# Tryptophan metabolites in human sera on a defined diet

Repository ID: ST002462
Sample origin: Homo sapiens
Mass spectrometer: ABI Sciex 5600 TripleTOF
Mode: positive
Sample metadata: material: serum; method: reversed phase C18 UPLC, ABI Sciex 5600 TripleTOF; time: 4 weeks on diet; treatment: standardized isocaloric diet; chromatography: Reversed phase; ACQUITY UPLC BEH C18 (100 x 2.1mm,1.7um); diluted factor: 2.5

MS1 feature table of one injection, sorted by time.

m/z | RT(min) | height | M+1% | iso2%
461.378 | 16.10 | 1.5e2 | - | -
179.196 | 16.10 | 1.4e2 | - | -
466.413 | 16.10 | 1.2e2 | - | -
299.287 | 16.10 | 8.7e1 | - | -
284.328 | 16.10 | 8.0e1 | - | -
435.319 | 16.10 | 6.8e1 | - | -
449.413 | 16.14 | 2.5e2 | - | -
173.095 | 16.14 | 1.6e2 | - | -
342.319 | 16.14 | 1.5e2 | - | -
279.124 | 16.14 | 1.0e2 | - | -
293.315 | 16.14 | 9.5e1 | - | -
239.113 | 16.14 | 9.4e1 | - | -
215.147 | 16.14 | 8.0e1 | - | -
94.072 | 16.14 | 7.0e1 | - | -
188.074 | 16.14 | 6.3e1 | - | -
396.793 | 16.14 | 6.2e1 | - | -
51.013 | 16.14 | 5.6e1 | - | -
395.410 | 16.22 | 1.5e2 | - | -
349.221 | 16.22 | 1.5e2 | - | -
364.852 | 16.22 | 9.5e1 | - | -
371.306 | 16.22 | 9.4e1 | - | -
100.964 | 16.22 | 9.2e1 | - | -
407.896 | 16.22 | 8.1e1 | - | -
371.205 | 16.22 | 6.5e1 | - | -
84.003 | 16.22 | 6.1e1 | - | -
179.160 | 16.22 | 5.6e1 | - | -
354.295 | 16.25 | 4.3e2 | - | -
228.219 | 16.25 | 4.0e2 | - | -
226.203 | 16.25 | 3.9e2 | - | -
379.326 | 16.25 | 3.8e2 | - | -
352.360 | 16.25 | 2.9e2 | - | -
250.204 | 16.25 | 2.7e2 | - | -
391.377 | 16.25 | 2.5e2 | - | -
403.403 | 16.25 | 2.4e2 | - | -
424.323 | 16.25 | 2.3e2 | - | -
367.378 | 16.25 | 2.2e2 | - | -
371.401 | 16.25 | 2.1e2 | - | -
431.398 | 16.25 | 1.6e2 | - | -
477.374 | 16.25 | 1.5e2 | - | -
374.346 | 16.25 | 1.5e2 | - | -
165.179 | 16.25 | 1.5e2 | - | -
266.201 | 16.25 | 1.4e2 | - | -
363.336 | 16.25 | 1.2e2 | - | -
416.828 | 16.25 | 1.2e2 | - | -
451.433 | 16.25 | 1.1e2 | - | -
280.193 | 16.25 | 1.1e2 | - | -
494.709 | 16.25 | 9.2e1 | - | -
379.358 | 16.25 | 8.8e1 | - | -
211.191 | 16.25 | 8.0e1 | - | -
161.147 | 16.25 | 7.9e1 | - | -
351.346 | 16.25 | 7.5e1 | - | -
275.191 | 16.25 | 7.4e1 | - | -
493.376 | 16.25 | 7.2e1 | - | -
262.180 | 16.25 | 6.5e1 | - | -
279.410 | 16.29 | 2.1e2 | - | -
420.364 | 16.29 | 1.1e2 | - | -
396.373 | 16.29 | 9.7e1 | - | -
182.172 | 16.29 | 8.5e1 | - | -
115.973 | 16.29 | 7.1e1 | - | -
92.044 | 16.29 | 7.0e1 | - | -
441.349 | 16.33 | 3.5e2 | - | -
344.328 | 16.33 | 2.7e2 | 23 | -
479.391 | 16.33 | 2.1e2 | - | -
473.410 | 16.33 | 2.1e2 | - | -
467.423 | 16.33 | 1.7e2 | - | -
487.353 | 16.33 | 1.6e2 | - | -
425.357 | 16.33 | 1.6e2 | - | -
425.834 | 16.33 | 1.2e2 | - | -
490.419 | 16.33 | 1.2e2 | - | -
391.827 | 16.33 | 9.3e1 | - | -
251.228 | 16.33 | 7.3e1 | - | -
439.332 | 16.33 | 7.1e1 | - | -
265.280 | 16.37 | 5.3e2 | - | -
406.385 | 16.37 | 2.5e2 | - | -
299.291 | 16.37 | 1.4e2 | - | -
247.268 | 16.37 | 1.3e2 | - | -
453.349 | 16.37 | 1.2e2 | - | -
343.237 | 16.37 | 9.3e1 | - | -
99.976 | 16.37 | 8.1e1 | - | -
306.192 | 16.37 | 5.2e1 | - | -
416.327 | 16.41 | 1.5e2 | - | -
437.251 | 16.41 | 7.1e1 | - | -
499.385 | 16.45 | 4.6e2 | - | -
333.316 | 16.45 | 1.8e2 | - | -
376.335 | 16.45 | 1.1e2 | - | -
435.443 | 16.45 | 9.7e1 | - | -
469.416 | 16.45 | 9.1e1 | - | -
311.330 | 16.45 | 8.6e1 | - | -
239.262 | 16.45 | 8.2e1 | - | -
379.861 | 16.45 | 7.5e1 | - | -
351.334 | 16.45 | 6.8e1 | - | -
222.168 | 16.48 | 4.9e2 | - | -
370.854 | 16.48 | 3.0e2 | - | -
250.280 | 16.48 | 2.6e2 | - | -
409.314 | 16.48 | 2.5e2 | - | -
364.298 | 16.48 | 2.5e2 | - | -
391.878 | 16.48 | 2.1e2 | - | -
163.127 | 16.48 | 1.7e2 | - | -
315.289 | 16.48 | 1.2e2 | - | -
496.391 | 16.48 | 1.2e2 | - | -
339.219 | 16.48 | 1.0e2 | - | -
393.804 | 16.48 | 7.9e1 | - | -
488.539 | 16.52 | 2.8e2 | - | -
435.321 | 16.52 | 2.0e2 | - | -
384.871 | 16.52 | 1.1e2 | - | -
188.072 | 16.52 | 9.2e1 | - | -
199.114 | 16.52 | 8.0e1 | - | -
409.378 | 16.52 | 8.0e1 | - | -
394.305 | 16.52 | 6.8e1 | - | -
179.124 | 16.52 | 6.1e1 | - | -
194.137 | 16.52 | 5.0e1 | - | -
489.543 | 16.56 | 1.8e2 | - | -
371.270 | 16.56 | 1.5e2 | - | -
373.284 | 16.56 | 1.5e2 | - | -
327.238 | 16.56 | 1.2e2 | - | -
492.430 | 16.56 | 1.1e2 | - | -
234.116 | 16.56 | 7.1e1 | - | -
311.292 | 16.60 | 2.6e2 | - | -
377.368 | 16.60 | 1.8e2 | - | -
211.190 | 16.60 | 1.5e2 | - | -
395.375 | 16.60 | 8.8e1 | - | -
335.253 | 16.60 | 8.3e1 | - | -
53.847 | 16.60 | 6.8e1 | - | -
74.065 | 16.60 | 5.6e1 | - | -
261.249 | 16.64 | 4.5e2 | - | -
228.221 | 16.64 | 3.1e2 | - | -
323.232 | 16.64 | 2.7e2 | - | -
467.429 | 16.64 | 2.0e2 | - | -
393.258 | 16.64 | 1.8e2 | - | -
223.192 | 16.64 | 1.7e2 | - | -
442.350 | 16.64 | 1.4e2 | - | -
349.330 | 16.64 | 1.3e2 | - | -
496.396 | 16.64 | 1.3e2 | - | -
384.322 | 16.64 | 1.3e2 | - | -
123.127 | 16.64 | 1.2e2 | - | -
137.145 | 16.64 | 1.1e2 | - | -
450.418 | 16.64 | 1.1e2 | - | -
364.800 | 16.64 | 1.1e2 | - | -
109.110 | 16.64 | 1.1e2 | - | -
198.205 | 16.64 | 1.0e2 | - | -
239.175 | 16.64 | 9.1e1 | - | -
372.147 | 16.64 | 7.7e1 | - | -
257.202 | 16.68 | 5.8e2 | - | -
281.277 | 16.68 | 4.3e2 | - | -
416.357 | 16.68 | 3.0e2 | - | -
375.332 | 16.68 | 2.8e2 | - | -
227.224 | 16.68 | 2.5e2 | - | -
405.381 | 16.68 | 1.9e2 | - | -
188.667 | 16.68 | 1.7e2 | - | -
338.304 | 16.68 | 1.5e2 | - | -
339.307 | 16.68 | 1.1e2 | - | -
372.359 | 16.68 | 9.3e1 | - | -
313.175 | 16.68 | 8.8e1 | - | -
365.839 | 16.68 | 8.5e1 | - | -
239.114 | 16.68 | 8.5e1 | - | -
254.276 | 16.68 | 8.1e1 | - | -
209.172 | 16.68 | 8.0e1 | - | -
84.003 | 16.68 | 6.4e1 | - | -
237.135 | 16.68 | 5.9e1 | - | -
149.147 | 16.68 | 5.8e1 | - | -
295.261 | 16.68 | 5.6e1 | - | -
236.263 | 16.68 | 5.5e1 | - | -
323.180 | 16.68 | 5.2e1 | - | -
399.815 | 16.71 | 4.3e2 | 42 | -
427.297 | 16.71 | 4.3e2 | - | -
482.461 | 16.71 | 3.8e2 | - | -
320.339 | 16.71 | 3.0e2 | - | -
335.162 | 16.71 | 3.0e2 | 25 | -
303.338 | 16.71 | 2.8e2 | 33 | -
499.382 | 16.71 | 2.4e2 | - | -
301.321 | 16.71 | 2.3e2 | - | -
357.292 | 16.71 | 2.0e2 | - | -
283.207 | 16.71 | 1.9e2 | - | -
474.521 | 16.71 | 1.8e2 | - | -
349.225 | 16.71 | 1.6e2 | - | -
240.258 | 16.71 | 1.5e2 | - | -
359.345 | 16.71 | 1.3e2 | - | -
255.258 | 16.71 | 1.1e2 | - | -
158.977 | 16.71 | 7.3e1 | - | -
358.347 | 16.75 | 2.4e2 | - | -
328.300 | 16.75 | 2.2e2 | - | -
361.367 | 16.75 | 2.1e2 | - | -
56.014 | 16.75 | 4.3e1 | - | -
465.408 | 16.79 | 5.0e2 | 36 | -
407.396 | 16.79 | 4.7e2 | - | -
473.386 | 16.79 | 1.8e2 | - | -
405.419 | 16.79 | 1.0e2 | - | -
189.169 | 16.79 | 7.8e1 | - | -
213.168 | 16.79 | 5.7e1 | - | -
327.114 | 16.83 | 6.7e1 | - | -
251.151 | 16.83 | 5.6e1 | - | -
278.276 | 16.87 | 5.8e2 | - | -
376.333 | 16.87 | 1.4e2 | - | -
469.419 | 16.87 | 1.1e2 | - | -
357.188 | 16.87 | 1.0e2 | - | -
200.185 | 16.91 | 5.3e2 | - | -
229.239 | 16.94 | 5.4e2 | - | -
361.339 | 16.94 | 2.8e2 | 53 | -
365.343 | 16.94 | 2.8e2 | 66 | -
357.839 | 16.94 | 1.8e2 | - | -
378.369 | 16.94 | 1.8e2 | 42 | -
403.404 | 16.94 | 1.1e2 | - | -
207.193 | 16.94 | 8.7e1 | - | -
57.056 | 16.94 | 6.3e1 | - | -
153.105 | 16.94 | 5.6e1 | - | -
151.089 | 16.94 | 4.8e1 | - | -
371.358 | 16.98 | 5.8e2 | - | -
489.413 | 16.98 | 3.0e2 | - | -
467.424 | 16.98 | 2.8e2 | - | -
395.369 | 16.98 | 1.7e2 | - | -
429.365 | 16.98 | 1.7e2 | - | -
435.399 | 16.98 | 1.6e2 | - | -
219.197 | 16.98 | 1.5e2 | - | -
262.281 | 16.98 | 1.4e2 | - | -
367.342 | 16.98 | 1.3e2 | - | -
255.224 | 16.98 | 1.2e2 | - | -
367.380 | 16.98 | 1.2e2 | - | -
284.325 | 16.98 | 1.2e2 | - | -
235.192 | 16.98 | 1.2e2 | - | -
390.088 | 16.98 | 1.1e2 | - | -
301.176 | 16.98 | 1.1e2 | - | -
279.125 | 16.98 | 1.1e2 | - | -
393.253 | 16.98 | 9.4e1 | - | -
339.216 | 16.98 | 9.3e1 | - | -
372.142 | 16.98 | 8.8e1 | - | -
480.386 | 16.98 | 8.1e1 | - | -
400.816 | 16.98 | 7.4e1 | - | -
447.349 | 16.98 | 6.6e1 | - | -
491.428 | 17.02 | 1.5e2 | - | -
332.151 | 17.02 | 1.5e2 | - | -
479.385 | 17.02 | 1.1e2 | - | -
121.038 | 17.02 | 7.6e1 | - | -
343.826 | 17.06 | 5.9e2 | - | -
167.050 | 17.06 | 5.0e2 | - | -
350.333 | 17.06 | 4.8e2 | 44 | -
355.326 | 17.06 | 4.0e2 | 56 | -
390.817 | 17.06 | 3.2e2 | - | -
431.435 | 17.06 | 2.9e2 | - | -
277.245 | 17.06 | 2.8e2 | - | -
429.290 | 17.06 | 2.7e2 | - | -
300.176 | 17.06 | 2.4e2 | - | -
384.316 | 17.06 | 2.4e2 | 40 | -
424.828 | 17.06 | 2.2e2 | 68 | -
205.106 | 17.06 | 2.2e2 | - | -
310.344 | 17.06 | 2.2e2 | - | -
311.291 | 17.06 | 2.0e2 | - | -
490.411 | 17.06 | 2.0e2 | - | -
319.230 | 17.06 | 1.9e2 | - | -
358.172 | 17.06 | 1.8e2 | - | -
405.378 | 17.06 | 1.7e2 | - | -
220.203 | 17.06 | 1.4e2 | - | -
445.417 | 17.06 | 1.4e2 | - | -
475.291 | 17.06 | 1.4e2 | - | -
430.291 | 17.06 | 1.3e2 | - | -
417.832 | 17.06 | 9.5e1 | - | -
139.124 | 17.06 | 5.5e1 | - | -
249.207 | 17.06 | 5.5e1 | - | -
221.138 | 17.06 | 5.2e1 | - | -
352.255 | 17.10 | 2.7e2 | - | -
365.339 | 17.10 | 2.3e2 | - | -
265.280 | 17.10 | 1.4e2 | - | -
299.176 | 17.10 | 7.2e1 | - | -
383.331 | 17.10 | 6.5e1 | - | -
430.372 | 17.10 | 5.9e1 | - | -
267.297 | 17.10 | 4.4e1 | - | -
433.413 | 17.14 | 1.6e2 | - | -
473.394 | 17.14 | 1.1e2 | - | -
114.145 | 17.14 | 5.1e1 | - | -
407.892 | 17.14 | 4.3e1 | - | -
187.078 | 17.14 | 3.9e1 | - | -
394.340 | 17.17 | 1.4e2 | - | -
350.296 | 17.17 | 7.9e1 | - | -
169.104 | 17.17 | 5.4e1 | - | -
124.097 | 17.25 | 4.5e2 | - | -
375.334 | 17.25 | 3.0e2 | - | -
313.309 | 17.25 | 1.3e2 | - | -
412.823 | 17.25 | 1.2e2 | - | -
293.171 | 17.25 | 1.1e2 | - | -
213.131 | 17.25 | 8.3e1 | - | -
165.107 | 17.25 | 7.3e1 | - | -
215.149 | 17.25 | 6.9e1 | - | -
305.189 | 17.29 | 5.3e2 | - | -
299.171 | 17.29 | 5.1e2 | - | -
447.433 | 17.29 | 5.0e2 | - | -
186.075 | 17.29 | 4.7e2 | - | -
420.363 | 17.29 | 4.5e2 | - | -
337.205 | 17.29 | 4.2e2 | - | -
108.089 | 17.29 | 4.1e2 | - | -
429.309 | 17.29 | 3.5e2 | - | -
429.420 | 17.29 | 3.3e2 | - | -
371.859 | 17.29 | 3.3e2 | - | -
164.159 | 17.29 | 3.3e2 | - | -
293.228 | 17.29 | 3.3e2 | - | -
331.322 | 17.29 | 3.1e2 | - | -
171.116 | 17.29 | 3.1e2 | - | -
241.276 | 17.29 | 3.1e2 | - | -
487.450 | 17.29 | 2.9e2 | - | -
349.220 | 17.29 | 2.8e2 | - | -
150.141 | 17.29 | 2.8e2 | - | -
317.142 | 17.29 | 2.7e2 | - | -
98.969 | 17.29 | 2.6e2 | - | -
270.308 | 17.29 | 2.5e2 | - | -
475.431 | 17.29 | 2.5e2 | - | -
344.323 | 17.29 | 2.5e2 | - | -
447.398 | 17.29 | 2.4e2 | - | -
195.120 | 17.29 | 2.4e2 | - | -
313.176 | 17.29 | 2.4e2 | - | -
236.192 | 17.29 | 2.3e2 | - | -
417.420 | 17.29 | 2.3e2 | - | -
391.823 | 17.29 | 2.3e2 | - | -
126.970 | 17.29 | 2.3e2 | - | -
130.060 | 17.29 | 2.2e2 | - | -
338.210 | 17.29 | 2.1e2 | - | -
185.133 | 17.29 | 2.1e2 | - | -
124.975 | 17.29 | 2.0e2 | - | -
136.124 | 17.29 | 2.0e2 | - | -
261.151 | 17.29 | 1.8e2 | - | -
355.105 | 17.29 | 1.8e2 | - | -
167.085 | 17.29 | 1.7e2 | - | -
303.253 | 17.29 | 1.7e2 | - | -
475.391 | 17.29 | 1.6e2 | - | -
143.972 | 17.29 | 1.5e2 | - | -
84.966 | 17.29 | 1.1e2 | - | -
103.964 | 17.29 | 9.7e1 | - | -
284.145 | 17.29 | 9.6e1 | - | -
279.122 | 17.29 | 9.6e1 | - | -
90.514 | 17.29 | 8.2e1 | - | -
351.288 | 17.33 | 2.4e2 | - | -
377.348 | 17.33 | 1.8e2 | - | -
311.329 | 17.33 | 1.2e2 | - | -
344.300 | 17.33 | 7.5e1 | - | -
285.155 | 17.37 | 1.4e2 | - | -
315.208 | 17.37 | 1.1e2 | - | -
473.407 | 17.37 | 9.5e1 | - | -
111.126 | 17.37 | 7.5e1 | - | -
461.377 | 17.40 | 2.9e2 | 44 | -
429.372 | 17.44 | 1.6e2 | - | -
212.221 | 17.44 | 1.6e2 | - | -
385.281 | 17.44 | 1.3e2 | - | -
128.117 | 17.44 | 1.2e2 | - | -
257.204 | 17.44 | 7.1e1 | - | -
198.205 | 17.48 | 1.4e2 | - | -
151.160 | 17.48 | 1.3e2 | - | -
184.188 | 17.48 | 7.5e1 | - | -
393.337 | 17.52 | 5.9e2 | - | -
270.306 | 17.52 | 4.9e2 | - | -
137.144 | 17.52 | 2.2e2 | - | -
336.167 | 17.52 | 1.2e2 | - | -
177.183 | 17.52 | 1.1e2 | - | -
163.163 | 17.52 | 9.5e1 | - | -
121.111 | 17.52 | 9.4e1 | - | -
191.197 | 17.52 | 8.8e1 | - | -
467.427 | 17.56 | 3.4e2 | - | -
489.410 | 17.56 | 3.0e2 | 50 | -
219.233 | 17.56 | 2.5e2 | - | -
149.146 | 17.56 | 7.0e1 | - | -
487.417 | 17.60 | 1.6e2 | - | -
435.393 | 17.60 | 1.3e2 | - | -
309.237 | 17.60 | 7.2e1 | - | -
336.362 | 17.63 | 3.9e2 | - | -
405.375 | 17.63 | 9.0e1 | - | -
241.278 | 17.63 | 8.7e1 | - | -
465.419 | 17.63 | 7.5e1 | - | -
371.360 | 17.67 | 4.3e2 | - | -
398.386 | 17.67 | 3.5e2 | - | -
400.316 | 17.67 | 2.0e2 | - | -
383.342 | 17.67 | 1.9e2 | - | -
337.365 | 17.67 | 1.8e2 | - | -
219.198 | 17.67 | 1.5e2 | - | -
263.267 | 17.67 | 1.4e2 | - | -
407.796 | 17.67 | 1.4e2 | - | -
367.341 | 17.67 | 1.3e2 | - | -
412.319 | 17.67 | 1.3e2 | - | -
370.852 | 17.67 | 1.3e2 | - | -
350.336 | 17.67 | 1.2e2 | - | -
199.114 | 17.67 | 1.1e2 | - | -
226.202 | 17.67 | 9.8e1 | - | -
412.829 | 17.67 | 9.7e1 | - | -
443.361 | 17.67 | 9.2e1 | - | -
310.272 | 17.67 | 8.4e1 | - | -
237.134 | 17.67 | 6.4e1 | - | -
178.177 | 17.67 | 6.3e1 | - | -
339.202 | 17.71 | 1.7e2 | - | -
236.192 | 17.71 | 1.3e2 | - | -
239.261 | 17.71 | 1.1e2 | - | -
341.131 | 17.71 | 8.7e1 | - | -
57.056 | 17.71 | 5.3e1 | - | -
157.097 | 17.71 | 5.3e1 | - | -
67.045 | 17.71 | 5.1e1 | - | -
155.122 | 17.71 | 3.8e1 | - | -
331.320 | 17.75 | 3.1e2 | - | -
403.366 | 17.75 | 7.9e1 | - | -
350.294 | 17.75 | 7.9e1 | - | -
411.361 | 17.75 | 6.7e1 | - | -
295.182 | 17.75 | 4.6e1 | - | -
160.632 | 17.79 | 2.8e2 | 29 | -
391.819 | 17.79 | 1.4e2 | - | -
406.385 | 17.79 | 9.6e1 | - | -
279.122 | 17.79 | 7.3e1 | - | -
143.972 | 17.79 | 6.7e1 | - | -
